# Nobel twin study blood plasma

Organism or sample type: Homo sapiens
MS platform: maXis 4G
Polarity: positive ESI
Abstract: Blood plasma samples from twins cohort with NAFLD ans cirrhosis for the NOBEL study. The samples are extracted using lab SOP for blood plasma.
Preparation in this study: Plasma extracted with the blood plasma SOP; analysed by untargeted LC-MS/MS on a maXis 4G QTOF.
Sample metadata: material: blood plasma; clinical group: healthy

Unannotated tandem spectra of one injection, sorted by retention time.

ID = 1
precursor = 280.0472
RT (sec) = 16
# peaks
#1 86.082: 8
#2 90.963: 1
#3 96.906: 5
#4 98.902: 2
#5 104.090: 35
#6 105.094: 1
#7 162.005: 1
#8 162.024: 3
#9 164.005: 2
#10 176.035: 3
#11 176.964: 1
#12 220.984: 77
#13 221.987: 6
#14 280.048: 100
//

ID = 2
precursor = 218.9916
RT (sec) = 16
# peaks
#1 82.932: 47
#2 90.960: 16
#3 91.966: 4
#4 104.090: 100
#5 104.981: 4
#6 105.094: 4
#7 149.989: 5
#8 150.971: 15
#9 158.998: 7
#10 159.034: 6
#11 160.010: 37
#12 162.025: 29
#13 175.057: 4
#14 218.989: 8
//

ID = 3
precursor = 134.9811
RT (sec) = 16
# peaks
#1 86.974: 3
#2 114.132: 2
#3 134.981: 100
//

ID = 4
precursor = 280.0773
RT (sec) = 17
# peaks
#1 82.941: 3
#2 86.092: 8
#3 96.917: 2
#4 104.101: 34
#5 105.107: 2
#6 146.972: 2
#7 162.044: 5
#8 163.045: 2
#9 164.022: 1
#10 176.055: 6
#11 210.877: 2
#12 221.007: 89
#13 222.012: 5
#14 280.078: 100
//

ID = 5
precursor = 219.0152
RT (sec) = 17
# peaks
#1 80.944: 41
#2 82.941: 100
#3 90.971: 19
#4 91.972: 5
#5 104.102: 68
#6 117.032: 5
#7 138.900: 7
#8 150.008: 10
#9 150.967: 6
#10 159.040: 5
#11 160.029: 27
#12 162.043: 44
#13 177.046: 13
#14 203.042: 11
//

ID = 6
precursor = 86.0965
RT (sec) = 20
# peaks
#1 84.908: 14
#2 85.027: 11
#3 86.098: 100
//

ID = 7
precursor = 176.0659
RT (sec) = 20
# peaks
#1 82.944: 6
#2 83.022: 7
#3 84.042: 3
#4 84.958: 5
#5 111.040: 3
#6 118.084: 3
#7 130.094: 4
#8 131.102: 4
#9 157.988: 3
#10 158.094: 3
#11 159.077: 8
#12 160.081: 3
#13 165.003: 4
#14 176.065: 100
//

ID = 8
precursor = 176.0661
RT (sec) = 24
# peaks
#1 84.959: 6
#2 86.993: 3
#3 90.905: 3
#4 100.991: 4
#5 116.077: 3
#6 118.084: 5
#7 133.041: 3
#8 133.927: 3
#9 146.979: 4
#10 147.000: 4
#11 159.079: 15
#12 164.035: 5
#13 167.061: 5
#14 176.067: 100
//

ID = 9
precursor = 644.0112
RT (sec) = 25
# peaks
#1 80.946: 9
#2 174.011: 9
#3 176.065: 35
#4 184.981: 9
#5 191.074: 8
#6 196.865: 8
#7 203.034: 9
#8 203.054: 12
#9 214.005: 14
#10 221.022: 12
#11 226.037: 8
#12 249.059: 8
#13 280.088: 25
#14 644.009: 100
//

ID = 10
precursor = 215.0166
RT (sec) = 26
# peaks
#1 77.104: 11
#2 80.948: 18
#3 86.097: 7
#4 98.996: 9
#5 124.937: 12
#6 132.108: 12
#7 139.084: 8
#8 149.014: 7
#9 153.035: 8
#10 156.980: 7
#11 170.121: 6
#12 173.992: 12
#13 174.952: 8
#14 215.018: 100
//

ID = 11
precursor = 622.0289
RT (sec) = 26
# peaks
#1 176.069: 4
#2 203.055: 9
#3 263.953: 4
#4 271.964: 5
#5 280.097: 4
#6 288.933: 6
#7 289.937: 4
#8 290.929: 4
#9 455.993: 4
#10 475.994: 4
#11 477.989: 4
#12 540.002: 15
#13 558.005: 4
#14 622.028: 100
//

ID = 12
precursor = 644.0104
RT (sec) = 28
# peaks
#1 141.999: 6
#2 159.028: 12
#3 164.923: 10
#4 203.056: 12
#5 226.046: 15
#6 254.826: 7
#7 330.913: 7
#8 338.919: 9
#9 345.001: 6
#10 376.927: 6
#11 481.993: 6
#12 544.977: 7
#13 610.765: 7
#14 644.012: 100
//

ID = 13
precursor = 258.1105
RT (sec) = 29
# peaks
#1 76.038: 10
#2 80.948: 28
#3 104.108: 100
#4 105.110: 18
#5 125.001: 38
#6 138.906: 12
#7 154.084: 11
#8 154.971: 20
#9 157.049: 9
#10 184.079: 20
#11 200.829: 10
#12 212.999: 34
#13 219.086: 9
#14 258.113: 73
//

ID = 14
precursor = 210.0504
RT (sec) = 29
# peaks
#1 80.948: 52
#2 82.945: 38
#3 83.023: 21
#4 84.958: 13
#5 95.084: 14
#6 132.103: 77
#7 134.885: 15
#8 167.029: 21
#9 174.055: 16
#10 175.032: 15
#11 176.064: 13
#12 181.037: 13
#13 183.017: 20
#14 210.051: 100
//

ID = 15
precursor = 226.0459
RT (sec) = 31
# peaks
#1 86.099: 17
#2 110.064: 10
#3 115.032: 5
#4 132.098: 7
#5 136.994: 11
#6 164.921: 13
#7 166.055: 6
#8 167.057: 9
#9 169.038: 10
#10 181.101: 10
#11 183.090: 11
#12 201.979: 13
#13 210.058: 12
#14 226.047: 100
//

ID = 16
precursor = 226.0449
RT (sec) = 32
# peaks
#1 84.959: 7
#2 103.952: 7
#3 118.065: 7
#4 120.078: 30
#5 132.099: 8
#6 159.147: 9
#7 161.951: 7
#8 163.941: 5
#9 165.158: 8
#10 166.090: 18
#11 181.059: 9
#12 204.974: 9
#13 210.043: 6
#14 226.046: 100
//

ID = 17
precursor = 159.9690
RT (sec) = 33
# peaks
#1 84.960: 35
#2 89.944: 33
#3 97.969: 85
#4 99.950: 30
#5 103.041: 32
#6 115.944: 36
#7 119.057: 54
#8 130.064: 46
#9 130.089: 33
#10 131.976: 82
#11 141.960: 76
#12 142.062: 37
#13 143.019: 30
#14 159.971: 100
//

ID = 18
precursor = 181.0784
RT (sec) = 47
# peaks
#1 84.962: 19
#2 97.969: 46
#3 113.963: 19
#4 119.051: 25
#5 131.973: 17
#6 132.981: 16
#7 136.075: 41
#8 137.081: 21
#9 141.958: 55
#10 142.063: 14
#11 159.970: 100
#12 165.053: 36
#13 177.980: 17
#14 181.075: 69
//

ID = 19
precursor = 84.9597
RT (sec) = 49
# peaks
#1 84.046: 11
#2 84.082: 14
#3 84.959: 100
#4 85.039: 4
//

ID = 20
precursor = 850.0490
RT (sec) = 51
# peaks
#1 127.987: 10
#2 203.058: 15
#3 210.050: 11
#4 211.050: 8
#5 368.943: 9
#6 445.101: 9
#7 488.079: 9
#8 518.736: 9
#9 544.001: 10
#10 646.891: 9
#11 807.992: 100
#12 808.909: 9
#13 809.002: 10
#14 850.039: 15
//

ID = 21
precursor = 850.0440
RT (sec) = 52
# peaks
#1 229.921: 14
#2 299.924: 15
#3 342.962: 12
#4 371.983: 14
#5 372.046: 15
#6 378.974: 16
#7 442.927: 12
#8 523.062: 13
#9 523.862: 16
#10 538.664: 13
#11 543.991: 12
#12 569.030: 13
#13 736.009: 13
#14 807.998: 100
//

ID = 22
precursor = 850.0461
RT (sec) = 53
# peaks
#1 175.051: 15
#2 227.091: 18
#3 227.935: 20
#4 236.959: 18
#5 245.932: 14
#6 249.060: 16
#7 296.074: 14
#8 296.753: 16
#9 299.929: 34
#10 358.042: 13
#11 416.416: 18
#12 675.981: 32
#13 808.021: 100
#14 809.019: 18
//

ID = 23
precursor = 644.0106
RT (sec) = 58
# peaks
#1 138.969: 14
#2 188.043: 14
#3 188.070: 13
#4 210.009: 15
#5 210.049: 12
#6 225.947: 14
#7 237.004: 12
#8 282.008: 13
#9 303.241: 16
#10 335.121: 20
#11 372.040: 17
#12 440.068: 18
#13 447.919: 16
#14 644.011: 100
//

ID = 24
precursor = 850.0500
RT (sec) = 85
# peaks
#1 175.987: 10
#2 205.921: 10
#3 416.983: 10
#4 527.017: 12
#5 536.991: 15
#6 543.968: 11
#7 592.063: 11
#8 597.526: 14
#9 631.020: 14
#10 655.973: 10
#11 680.014: 10
#12 680.844: 15
#13 808.006: 100
#14 850.059: 26
//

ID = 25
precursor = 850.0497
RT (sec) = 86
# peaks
#1 238.955: 16
#2 250.078: 10
#3 286.859: 11
#4 319.955: 10
#5 471.960: 11
#6 503.791: 10
#7 592.034: 15
#8 655.994: 10
#9 669.495: 12
#10 682.084: 12
#11 795.131: 10
#12 808.005: 100
#13 809.006: 43
#14 850.049: 23
//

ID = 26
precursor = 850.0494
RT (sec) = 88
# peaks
#1 227.929: 22
#2 291.910: 16
#3 302.924: 18
#4 320.017: 16
#5 342.021: 17
#6 350.815: 17
#7 530.955: 19
#8 532.081: 16
#9 543.958: 19
#10 659.962: 13
#11 663.657: 20
#12 672.983: 14
#13 675.973: 19
#14 808.002: 100
//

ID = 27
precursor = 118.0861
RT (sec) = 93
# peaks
#1 94.853: 4
#2 118.087: 100
//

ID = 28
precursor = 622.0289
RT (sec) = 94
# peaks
#1 186.962: 2
#2 229.921: 3
#3 245.940: 4
#4 246.919: 2
#5 274.935: 3
#6 290.928: 3
#7 331.951: 4
#8 393.965: 2
#9 414.979: 2
#10 455.996: 2
#11 477.990: 3
#12 540.009: 11
#13 558.011: 5
#14 622.029: 100
//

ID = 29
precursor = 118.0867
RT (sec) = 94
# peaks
#1 96.031: 5
#2 118.085: 100
//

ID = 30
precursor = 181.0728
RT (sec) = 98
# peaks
#1 89.939: 9
#2 97.969: 33
#3 105.034: 12
#4 113.963: 17
#5 118.944: 11
#6 124.047: 9
#7 130.970: 10
#8 131.973: 9
#9 138.070: 12
#10 139.964: 13
#11 141.961: 49
#12 157.970: 16
#13 159.968: 73
#14 181.074: 100
//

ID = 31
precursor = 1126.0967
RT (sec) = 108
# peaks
#1 144.078: 6
#2 146.059: 14
#3 155.067: 6
#4 188.071: 87
#5 203.051: 5
#6 205.097: 100
#7 206.105: 6
#8 249.066: 5
#9 760.085: 5
#10 789.995: 6
#11 890.274: 5
#12 922.010: 40
#13 923.030: 8
#14 943.982: 7
//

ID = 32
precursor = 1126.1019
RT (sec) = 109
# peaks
#1 119.069: 4
#2 143.072: 4
#3 146.062: 21
#4 161.098: 4
#5 170.059: 5
#6 188.071: 67
#7 189.070: 8
#8 205.097: 100
#9 206.101: 8
#10 211.113: 4
#11 227.086: 5
#12 460.078: 4
#13 922.014: 38
#14 923.014: 8
//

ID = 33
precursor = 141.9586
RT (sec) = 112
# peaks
#1 77.007: 39
#2 90.949: 42
#3 96.974: 43
#4 97.970: 93
#5 100.933: 75
#6 113.965: 71
#7 114.087: 50
#8 115.053: 47
#9 117.067: 32
#10 119.975: 71
#11 126.097: 100
#12 128.935: 46
#13 131.973: 51
#14 141.958: 79
//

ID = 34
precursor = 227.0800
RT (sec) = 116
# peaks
#1 84.043: 21
#2 125.986: 32
#3 128.946: 15
#4 145.021: 15
#5 162.097: 16
#6 175.031: 15
#7 182.044: 15
#8 186.948: 32
#9 194.041: 21
#10 200.996: 24
#11 209.104: 16
#12 209.981: 20
#13 212.112: 18
#14 227.077: 100
//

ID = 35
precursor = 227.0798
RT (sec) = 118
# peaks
#1 77.037: 12
#2 84.959: 25
#3 86.097: 12
#4 113.960: 13
#5 157.992: 13
#6 163.943: 15
#7 163.970: 19
#8 172.003: 15
#9 180.129: 12
#10 185.984: 12
#11 186.958: 18
#12 187.003: 17
#13 198.956: 12
#14 227.081: 100
//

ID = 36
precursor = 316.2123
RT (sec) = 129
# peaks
#1 84.079: 9
#2 102.092: 16
#3 115.036: 7
#4 130.161: 7
#5 133.101: 8
#6 159.061: 7
#7 174.898: 8
#8 175.152: 11
#9 216.120: 11
#10 259.109: 8
#11 275.059: 7
#12 280.041: 7
#13 294.042: 7
#14 316.215: 100
//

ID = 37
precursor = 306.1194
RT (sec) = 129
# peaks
#1 99.981: 15
#2 118.064: 24
#3 123.073: 16
#4 124.039: 14
#5 125.063: 16
#6 131.049: 40
#7 157.079: 23
#8 185.065: 20
#9 201.072: 16
#10 209.087: 14
#11 246.089: 100
#12 262.066: 14
#13 304.174: 21
#14 306.117: 27
//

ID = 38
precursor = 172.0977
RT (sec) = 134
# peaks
#1 84.961: 31
#2 85.939: 17
#3 101.007: 22
#4 105.016: 16
#5 105.030: 34
#6 110.067: 15
#7 113.986: 21
#8 129.086: 28
#9 131.004: 18
#10 132.928: 16
#11 146.997: 15
#12 150.010: 23
#13 155.024: 15
#14 172.099: 100
//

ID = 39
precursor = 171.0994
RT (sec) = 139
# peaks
#1 77.041: 6
#2 84.079: 5
#3 95.086: 4
#4 102.016: 6
#5 105.033: 11
#6 106.063: 5
#7 126.092: 51
#8 128.017: 7
#9 131.979: 4
#10 131.999: 4
#11 135.008: 4
#12 149.943: 4
#13 163.009: 4
#14 171.099: 100
//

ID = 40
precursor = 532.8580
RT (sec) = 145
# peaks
#1 102.056: 70
#2 110.071: 63
#3 111.075: 41
#4 130.066: 36
#5 165.066: 34
#6 173.131: 61
#7 182.041: 35
#8 189.087: 46
#9 217.080: 63
#10 225.113: 34
#11 245.076: 100
#12 394.243: 40
#13 526.844: 35
#14 529.237: 65
//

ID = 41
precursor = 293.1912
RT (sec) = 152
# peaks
#1 81.068: 15
#2 83.089: 9
#3 84.081: 19
#4 95.089: 18
#5 102.091: 73
#6 120.083: 10
#7 145.047: 11
#8 162.063: 10
#9 169.871: 11
#10 193.140: 68
#11 202.110: 73
#12 203.115: 11
#13 233.068: 11
#14 293.194: 100
//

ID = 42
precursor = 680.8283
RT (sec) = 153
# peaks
#1 129.102: 12
#2 152.077: 14
#3 155.084: 27
#4 159.090: 14
#5 173.094: 37
#6 189.083: 15
#7 201.020: 10
#8 226.150: 13
#9 301.187: 22
#10 513.231: 12
#11 629.330: 11
#12 665.309: 15
#13 679.299: 10
#14 680.830: 100
//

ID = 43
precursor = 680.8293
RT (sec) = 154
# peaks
#1 120.080: 18
#2 132.082: 18
#3 173.094: 25
#4 204.084: 15
#5 232.986: 15
#6 280.124: 17
#7 413.686: 19
#8 481.226: 18
#9 565.267: 16
#10 585.799: 15
#11 602.281: 15
#12 648.625: 17
#13 678.814: 26
#14 680.827: 100
//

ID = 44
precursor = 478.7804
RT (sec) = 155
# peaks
#1 102.090: 14
#2 103.094: 12
#3 163.017: 9
#4 184.074: 9
#5 245.074: 16
#6 272.071: 9
#7 284.182: 15
#8 289.139: 9
#9 302.075: 12
#10 312.066: 9
#11 384.727: 10
#12 384.773: 100
#13 385.270: 55
#14 432.002: 11
//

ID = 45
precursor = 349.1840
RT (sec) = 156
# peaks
#1 118.084: 8
#2 141.104: 10
#3 163.009: 11
#4 217.037: 6
#5 241.998: 6
#6 248.024: 8
#7 281.002: 13
#8 284.006: 6
#9 285.027: 7
#10 286.008: 8
#11 300.120: 6
#12 304.020: 6
#13 305.030: 7
#14 349.185: 100
//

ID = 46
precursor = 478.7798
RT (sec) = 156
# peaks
#1 102.093: 38
#2 184.173: 15
#3 202.104: 20
#4 232.990: 23
#5 255.099: 22
#6 301.064: 15
#7 324.217: 14
#8 384.776: 100
#9 385.272: 84
#10 385.786: 28
#11 404.217: 14
#12 417.846: 16
#13 419.103: 15
#14 438.953: 15
//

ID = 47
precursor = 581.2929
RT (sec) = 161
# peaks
#1 132.101: 11
#2 234.105: 11
#3 243.147: 13
#4 301.072: 100
#5 302.074: 26
#6 375.014: 9
#7 383.016: 8
#8 459.062: 8
#9 501.328: 27
#10 502.343: 14
#11 518.707: 10
#12 523.401: 9
#13 569.658: 8
#14 579.506: 9
//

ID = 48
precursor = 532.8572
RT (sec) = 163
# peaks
#1 84.043: 23
#2 110.069: 28
#3 155.079: 22
#4 181.059: 57
#5 195.093: 20
#6 217.082: 93
#7 218.081: 21
#8 225.097: 21
#9 245.076: 100
#10 246.085: 34
#11 253.107: 22
#12 274.091: 18
#13 529.058: 27
#14 529.447: 22
//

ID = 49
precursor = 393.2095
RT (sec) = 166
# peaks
#1 86.096: 74
#2 87.043: 96
#3 119.063: 100
#4 123.082: 89
#5 130.069: 61
#6 134.094: 72
#7 135.051: 72
#8 149.026: 61
#9 184.071: 85
#10 297.192: 69
#11 301.105: 78
#12 319.190: 80
#13 332.091: 72
#14 373.193: 72
//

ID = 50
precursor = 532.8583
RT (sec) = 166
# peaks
#1 102.058: 25
#2 110.072: 83
#3 155.087: 26
#4 181.060: 21
#5 185.059: 25
#6 217.085: 100
#7 218.085: 16
#8 245.072: 91
#9 247.088: 18
#10 255.123: 24
#11 301.073: 19
#12 327.134: 20
#13 458.270: 25
#14 531.201: 15
//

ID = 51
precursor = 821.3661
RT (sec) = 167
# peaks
#1 120.080: 45
#2 129.101: 36
#3 187.072: 54
#4 205.085: 22
#5 276.117: 35
#6 284.174: 29
#7 377.171: 47
#8 569.268: 24
#9 624.282: 25
#10 675.345: 23
#11 709.819: 24
#12 719.331: 30
#13 782.847: 23
#14 821.371: 100
//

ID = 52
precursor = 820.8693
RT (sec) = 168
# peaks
#1 129.105: 52
#2 186.124: 23
#3 187.074: 31
#4 201.086: 30
#5 230.149: 25
#6 231.108: 44
#7 301.073: 72
#8 351.164: 27
#9 618.287: 25
#10 627.678: 24
#11 709.829: 29
#12 710.845: 25
#13 775.354: 23
#14 820.864: 100
//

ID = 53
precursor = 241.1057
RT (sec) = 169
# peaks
#1 115.010: 13
#2 115.077: 14
#3 131.088: 11
#4 132.103: 9
#5 136.081: 10
#6 141.959: 16
#7 187.039: 11
#8 199.168: 11
#9 208.183: 9
#10 217.059: 10
#11 225.116: 20
#12 226.117: 10
#13 234.991: 14
#14 241.105: 100
//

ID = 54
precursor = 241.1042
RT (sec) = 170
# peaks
#1 84.957: 13
#2 116.977: 15
#3 131.969: 11
#4 132.101: 13
#5 141.038: 11
#6 164.013: 16
#7 169.123: 12
#8 173.161: 19
#9 185.015: 16
#10 195.961: 12
#11 197.162: 11
#12 200.960: 11
#13 202.020: 12
#14 241.103: 100
//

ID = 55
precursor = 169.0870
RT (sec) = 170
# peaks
#1 83.047: 16
#2 84.962: 48
#3 94.030: 14
#4 95.048: 14
#5 109.063: 47
#6 125.095: 15
#7 128.985: 14
#8 130.010: 14
#9 137.059: 100
#10 145.074: 18
#11 146.042: 16
#12 148.018: 16
#13 151.110: 15
#14 166.067: 14
//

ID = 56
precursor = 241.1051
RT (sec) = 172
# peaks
#1 97.074: 7
#2 110.071: 7
#3 113.969: 9
#4 125.102: 7
#5 128.068: 7
#6 139.125: 7
#7 141.959: 10
#8 144.995: 9
#9 185.984: 8
#10 187.156: 7
#11 199.006: 7
#12 225.162: 8
#13 237.105: 10
#14 241.108: 100
//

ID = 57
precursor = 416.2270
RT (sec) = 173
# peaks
#1 89.060: 19
#2 123.118: 29
#3 129.099: 9
#4 159.069: 19
#5 177.115: 34
#6 202.106: 87
#7 203.112: 14
#8 216.120: 26
#9 239.905: 11
#10 279.105: 15
#11 303.680: 11
#12 315.999: 11
#13 356.138: 9
#14 416.231: 100
//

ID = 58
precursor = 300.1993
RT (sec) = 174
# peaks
#1 95.086: 6
#2 99.047: 9
#3 102.089: 15
#4 115.040: 10
#5 165.019: 10
#6 193.139: 100
#7 202.109: 26
#8 206.150: 9
#9 216.112: 6
#10 235.035: 6
#11 241.103: 18
#12 244.048: 7
#13 283.279: 6
#14 300.200: 56
//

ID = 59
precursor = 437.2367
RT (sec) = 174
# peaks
#1 120.079: 3
#2 132.101: 3
#3 155.078: 3
#4 167.007: 3
#5 191.024: 4
#6 206.125: 3
#7 242.104: 4
#8 392.123: 3
#9 404.657: 3
#10 417.441: 5
#11 418.284: 3
#12 422.149: 3
#13 435.250: 4
#14 437.235: 100
//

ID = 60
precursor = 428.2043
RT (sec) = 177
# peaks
#1 86.098: 10
#2 184.074: 100
#3 197.010: 10
#4 225.077: 13
#5 227.090: 9
#6 246.039: 10
#7 265.983: 9
#8 273.128: 9
#9 276.030: 10
#10 285.015: 9
#11 337.063: 10
#12 349.310: 9
#13 410.207: 12
#14 428.204: 91
//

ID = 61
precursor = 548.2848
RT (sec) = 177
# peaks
#1 84.080: 22
#2 100.076: 21
#3 120.081: 24
#4 140.082: 30
#5 166.089: 20
#6 246.144: 22
#7 278.975: 26
#8 294.199: 27
#9 307.114: 28
#10 320.174: 25
#11 397.066: 21
#12 439.192: 20
#13 518.501: 20
#14 548.280: 100
//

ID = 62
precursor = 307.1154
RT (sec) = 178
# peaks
#1 110.057: 9
#2 123.120: 9
#3 126.022: 9
#4 130.890: 10
#5 142.074: 15
#6 148.041: 9
#7 155.080: 11
#8 157.165: 11
#9 160.991: 9
#10 167.032: 9
#11 177.092: 8
#12 193.140: 8
#13 201.890: 10
#14 307.113: 100
//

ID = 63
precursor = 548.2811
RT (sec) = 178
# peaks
#1 86.096: 46
#2 110.073: 31
#3 120.082: 55
#4 140.090: 26
#5 141.068: 24
#6 141.107: 51
#7 167.081: 27
#8 183.113: 32
#9 231.115: 33
#10 416.226: 41
#11 498.491: 41
#12 501.004: 27
#13 527.008: 37
#14 548.281: 100
//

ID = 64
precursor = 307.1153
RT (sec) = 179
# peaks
#1 81.030: 9
#2 85.100: 9
#3 121.063: 10
#4 161.133: 9
#5 163.152: 8
#6 191.024: 11
#7 210.157: 11
#8 211.974: 8
#9 225.096: 9
#10 240.100: 8
#11 247.024: 8
#12 264.827: 10
#13 270.884: 8
#14 307.119: 100
//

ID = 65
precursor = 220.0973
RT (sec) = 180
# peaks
#1 88.046: 11
#2 104.060: 16
#3 105.069: 9
#4 117.960: 12
#5 130.068: 27
#6 135.042: 13
#7 146.059: 10
#8 149.006: 11
#9 149.024: 11
#10 150.045: 13
#11 174.089: 44
#12 177.051: 10
#13 183.101: 10
#14 220.099: 100
//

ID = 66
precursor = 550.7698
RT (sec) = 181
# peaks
#1 110.071: 22
#2 118.119: 13
#3 120.082: 31
#4 155.082: 19
#5 189.086: 22
#6 217.082: 24
#7 319.167: 14
#8 361.126: 16
#9 370.163: 16
#10 381.205: 13
#11 416.231: 18
#12 465.721: 100
#13 466.239: 44
#14 550.776: 25
//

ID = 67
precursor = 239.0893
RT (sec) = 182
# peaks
#1 112.993: 11
#2 123.077: 11
#3 130.979: 12
#4 135.042: 11
#5 137.034: 11
#6 147.117: 13
#7 162.054: 11
#8 166.130: 19
#9 182.125: 11
#10 199.018: 16
#11 208.130: 12
#12 209.048: 13
#13 233.048: 13
#14 239.090: 100
//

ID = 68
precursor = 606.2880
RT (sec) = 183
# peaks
#1 88.037: 29
#2 137.073: 22
#3 158.092: 23
#4 182.081: 20
#5 253.097: 23
#6 255.142: 20
#7 256.095: 23
#8 403.135: 20
#9 474.260: 23
#10 603.814: 35
#11 604.065: 21
#12 604.289: 24
#13 604.336: 28
#14 606.288: 100
//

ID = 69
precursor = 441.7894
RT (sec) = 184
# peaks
#1 81.071: 45
#2 110.073: 50
#3 129.065: 22
#4 159.064: 30
#5 166.975: 23
#6 213.057: 25
#7 216.122: 23
#8 217.129: 24
#9 226.099: 25
#10 265.072: 25
#11 304.097: 22
#12 336.936: 22
#13 405.168: 28
#14 441.785: 100
//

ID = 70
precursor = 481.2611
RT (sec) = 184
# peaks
#1 115.055: 7
#2 120.081: 11
#3 129.099: 11
#4 136.078: 13
#5 156.076: 6
#6 186.085: 8
#7 315.137: 6
#8 320.176: 5
#9 434.240: 6
#10 442.897: 6
#11 462.713: 6
#12 479.201: 6
#13 479.238: 6
#14 481.268: 100
//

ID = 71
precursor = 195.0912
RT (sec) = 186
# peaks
#1 95.087: 17
#2 109.102: 13
#3 125.005: 16
#4 135.045: 26
#5 138.071: 32
#6 139.063: 19
#7 152.945: 18
#8 152.998: 15
#9 154.119: 19
#10 159.064: 16
#11 162.044: 14
#12 167.122: 14
#13 181.021: 19
#14 195.088: 100
//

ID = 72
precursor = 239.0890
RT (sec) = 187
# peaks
#1 76.930: 5
#2 86.098: 8
#3 133.001: 6
#4 137.060: 5
#5 150.088: 7
#6 165.085: 6
#7 175.004: 6
#8 181.040: 9
#9 193.089: 6
#10 212.947: 7
#11 221.122: 10
#12 232.996: 8
#13 239.090: 100
//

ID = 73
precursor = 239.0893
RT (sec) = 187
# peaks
#1 100.896: 5
#2 120.081: 5
#3 134.060: 6
#4 158.183: 5
#5 168.994: 5
#6 183.033: 6
#7 196.147: 7
#8 198.020: 6
#9 199.107: 5
#10 205.105: 5
#11 234.042: 5
#12 235.084: 5
#13 236.175: 6
#14 239.088: 100
//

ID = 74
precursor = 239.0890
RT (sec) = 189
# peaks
#1 86.093: 14
#2 92.056: 12
#3 120.080: 42
#4 128.950: 16
#5 131.087: 16
#6 150.959: 14
#7 161.062: 13
#8 179.003: 17
#9 179.044: 14
#10 192.101: 24
#11 195.006: 13
#12 206.084: 12
#13 224.045: 13
#14 239.087: 100
//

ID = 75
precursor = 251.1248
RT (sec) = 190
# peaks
#1 104.049: 12
#2 126.949: 11
#3 132.079: 12
#4 149.060: 11
#5 150.933: 12
#6 153.985: 10
#7 166.092: 12
#8 179.039: 11
#9 193.084: 34
#10 200.146: 11
#11 207.150: 17
#12 219.074: 14
#13 230.855: 11
#14 251.126: 100
//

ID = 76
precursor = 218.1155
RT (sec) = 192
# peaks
#1 105.070: 9
#2 107.062: 9
#3 113.060: 26
#4 115.060: 8
#5 125.095: 11
#6 130.094: 11
#7 153.051: 9
#8 160.071: 7
#9 176.048: 8
#10 180.034: 9
#11 181.114: 11
#12 183.062: 8
#13 185.991: 8
#14 218.118: 100
//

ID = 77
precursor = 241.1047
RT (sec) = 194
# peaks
#1 109.073: 13
#2 123.085: 14
#3 133.035: 12
#4 134.961: 10
#5 159.011: 9
#6 184.114: 11
#7 193.056: 12
#8 194.122: 9
#9 198.093: 13
#10 212.130: 10
#11 217.132: 11
#12 224.038: 12
#13 225.100: 9
#14 241.104: 100
//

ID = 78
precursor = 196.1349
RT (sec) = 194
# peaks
#1 89.058: 13
#2 91.053: 12
#3 109.067: 11
#4 136.051: 9
#5 137.060: 21
#6 137.098: 23
#7 138.067: 10
#8 154.124: 12
#9 154.965: 12
#10 159.028: 14
#11 167.017: 12
#12 167.090: 13
#13 174.093: 10
#14 196.133: 100
//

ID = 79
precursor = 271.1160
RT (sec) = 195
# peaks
#1 138.065: 13
#2 150.938: 11
#3 161.061: 14
#4 172.023: 17
#5 187.031: 15
#6 193.138: 12
#7 197.045: 11
#8 208.047: 13
#9 209.026: 12
#10 214.144: 11
#11 238.895: 12
#12 239.034: 11
#13 245.154: 12
#14 271.115: 100
//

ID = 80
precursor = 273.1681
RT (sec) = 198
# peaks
#1 84.082: 6
#2 95.089: 6
#3 102.056: 11
#4 169.032: 6
#5 177.135: 6
#6 179.073: 15
#7 193.089: 34
#8 196.127: 7
#9 210.148: 8
#10 221.083: 7
#11 229.027: 6
#12 239.089: 80
#13 271.119: 11
#14 273.166: 100
//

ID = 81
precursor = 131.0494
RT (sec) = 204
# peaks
#1 86.098: 46
#2 103.052: 53
#3 103.115: 4
#4 105.070: 12
#5 107.952: 11
#6 113.962: 8
#7 131.049: 100
//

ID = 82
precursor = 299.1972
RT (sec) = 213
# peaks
#1 107.089: 14
#2 116.072: 10
#3 130.895: 13
#4 133.100: 11
#5 157.110: 11
#6 187.044: 10
#7 191.184: 11
#8 206.086: 11
#9 212.061: 11
#10 239.086: 10
#11 246.122: 10
#12 279.169: 15
#13 282.190: 20
#14 299.198: 100
//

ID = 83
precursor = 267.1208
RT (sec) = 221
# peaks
#1 105.071: 10
#2 109.100: 9
#3 113.009: 11
#4 119.049: 9
#5 125.034: 8
#6 163.004: 10
#7 169.051: 8
#8 191.071: 9
#9 205.118: 12
#10 218.089: 12
#11 230.113: 12
#12 241.157: 12
#13 249.112: 11
#14 267.124: 100
//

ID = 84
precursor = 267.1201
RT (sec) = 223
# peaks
#1 84.082: 9
#2 93.071: 11
#3 138.128: 13
#4 155.003: 12
#5 182.052: 9
#6 184.114: 9
#7 187.111: 9
#8 207.031: 10
#9 209.081: 9
#10 209.117: 10
#11 222.112: 9
#12 227.031: 10
#13 243.022: 13
#14 267.121: 100
//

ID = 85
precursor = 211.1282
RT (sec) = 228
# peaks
#1 81.033: 4
#2 97.100: 5
#3 105.035: 63
#4 106.035: 5
#5 122.062: 4
#6 127.974: 4
#7 144.105: 6
#8 149.011: 5
#9 149.061: 100
#10 150.063: 25
#11 187.124: 6
#12 193.121: 5
#13 207.133: 4
#14 211.130: 20
//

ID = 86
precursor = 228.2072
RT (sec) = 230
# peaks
#1 79.056: 6
#2 85.068: 9
#3 99.078: 6
#4 105.033: 26
#5 116.051: 6
#6 128.953: 7
#7 129.050: 6
#8 135.076: 9
#9 149.010: 12
#10 149.061: 100
#11 150.063: 12
#12 167.984: 8
#13 169.002: 6
#14 183.147: 8
//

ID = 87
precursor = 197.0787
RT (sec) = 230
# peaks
#1 94.062: 5
#2 98.999: 6
#3 126.021: 7
#4 126.089: 9
#5 136.043: 6
#6 139.938: 6
#7 149.015: 6
#8 150.033: 9
#9 152.026: 7
#10 170.981: 7
#11 174.992: 7
#12 187.035: 6
#13 189.027: 5
#14 197.081: 100
//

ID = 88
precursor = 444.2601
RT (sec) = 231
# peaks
#1 81.069: 4
#2 123.121: 4
#3 151.079: 4
#4 159.066: 12
#5 173.083: 5
#6 179.130: 5
#7 216.126: 18
#8 217.082: 5
#9 230.141: 30
#10 233.079: 100
#11 234.083: 8
#12 331.232: 5
#13 381.029: 4
#14 444.258: 70
//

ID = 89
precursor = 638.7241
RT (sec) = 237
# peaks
#1 167.038: 26
#2 279.128: 21
#3 312.117: 21
#4 351.959: 25
#5 353.138: 26
#6 365.203: 26
#7 401.220: 21
#8 465.215: 22
#9 470.023: 22
#10 474.672: 22
#11 487.046: 22
#12 507.503: 25
#13 613.600: 27
#14 638.728: 100
//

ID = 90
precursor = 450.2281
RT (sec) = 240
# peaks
#1 89.060: 26
#2 104.109: 26
#3 133.084: 8
#4 184.073: 50
#5 188.106: 10
#6 210.123: 18
#7 233.127: 6
#8 258.118: 6
#9 301.108: 6
#10 432.219: 7
#11 443.083: 6
#12 447.745: 11
#13 448.243: 11
#14 450.229: 100
//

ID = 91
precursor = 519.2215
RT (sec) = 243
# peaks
#1 83.060: 19
#2 86.094: 20
#3 104.108: 18
#4 112.078: 18
#5 129.104: 19
#6 149.098: 24
#7 184.075: 20
#8 233.114: 17
#9 305.191: 29
#10 343.186: 85
#11 386.476: 25
#12 461.215: 20
#13 462.562: 19
#14 519.224: 100
//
